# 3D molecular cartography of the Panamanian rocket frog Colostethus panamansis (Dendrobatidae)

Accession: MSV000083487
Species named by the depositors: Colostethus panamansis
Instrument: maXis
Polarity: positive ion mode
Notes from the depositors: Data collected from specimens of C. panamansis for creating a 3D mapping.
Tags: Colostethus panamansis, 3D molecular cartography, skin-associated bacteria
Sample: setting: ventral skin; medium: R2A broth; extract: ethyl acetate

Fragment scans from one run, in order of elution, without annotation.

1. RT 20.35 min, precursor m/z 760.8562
Tall [>50%]: 226.952
Medium [10-50%]: 158.964 216.923 218.918 352.898 420.884
Short [<10%]: 101.108 175.035 227.950 232.899 284.912 294.940 337.108 354.904 362.923 403.267 425.136 501.264

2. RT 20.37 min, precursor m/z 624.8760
Tall [>50%]: 622.027
Medium [10-50%]: 540.003 623.033
Short [<10%]: 158.963 216.922 226.952 455.982 475.993 477.986 558.015

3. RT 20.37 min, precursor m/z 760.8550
Tall [>50%]: 216.922 226.952
Medium [10-50%]: 158.962 200.952 218.916 290.943 352.895 362.925 377.249 420.885 430.915
Short [<10%]: 164.995 296.988 337.106 340.970 413.292 431.918 671.461

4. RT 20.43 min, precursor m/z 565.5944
Tall [>50%]: 282.279 310.312
Medium [10-50%]: 158.962 226.952 281.298 283.282 299.304 309.337 311.309 327.338
Short [<10%]: 138.098 253.104 285.288 298.984 322.310 329.343 397.040 545.338

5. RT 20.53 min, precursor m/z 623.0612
Tall [>50%]: 540.006
Medium [10-50%]: 331.955 393.969 413.976 415.974 455.986 475.993 477.989 541.005 558.015
Short [<10%]: 269.939 289.940 290.925 333.948 349.961 351.959 457.987 559.016

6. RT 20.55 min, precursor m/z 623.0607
Tall [>50%]: 540.006
Medium [10-50%]: 331.954 351.959 393.971 413.977 415.976 455.987 475.993 477.989 541.014 558.019
Short [<10%]: 125.992 245.936 290.926 291.940 373.965 457.986 478.993

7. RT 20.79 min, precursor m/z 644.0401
Tall [>50%]: 277.024 318.790 332.984 341.878 375.821 379.939 429.475 446.760 461.915 471.928 484.993 490.261 520.218 523.873 536.142 576.957 602.019 603.025

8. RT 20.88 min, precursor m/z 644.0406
Tall [>50%]: 253.235 300.990 337.108 385.109 392.099 443.832 465.729 544.751 577.960 601.999
Medium [10-50%]: 156.978 290.019 342.858 410.776 536.812 537.036 596.945 622.037

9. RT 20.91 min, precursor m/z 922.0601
Tall [>50%]: 282.038 305.214 354.965 579.695 598.679 602.077 612.787 622.030 644.038 654.916 667.587 694.887 737.401 748.638 753.636 772.992 799.212 860.816

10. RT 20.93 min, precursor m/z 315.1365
Tall [>50%]: 149.059
Medium [10-50%]: 105.033 150.069
Short [<10%]: 106.034 128.049 132.983 163.069 166.081 172.098 178.996 194.851 195.074 210.108 240.801 246.887 248.897 256.806

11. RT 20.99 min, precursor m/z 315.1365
Tall [>50%]: 149.058
Medium [10-50%]: 105.030 106.038 151.064
Short [<10%]: 107.040 131.059 149.975 150.064 163.076 201.128 205.936 216.857 220.134 232.031 263.031 285.873 287.840 299.225

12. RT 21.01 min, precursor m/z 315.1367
Tall [>50%]: 149.066
Medium [10-50%]: 105.038 150.069
Short [<10%]: 104.876 106.043 149.100 149.980 150.099 151.073 155.896 231.083 248.904 253.992 256.885 259.890 273.144 298.225 299.071
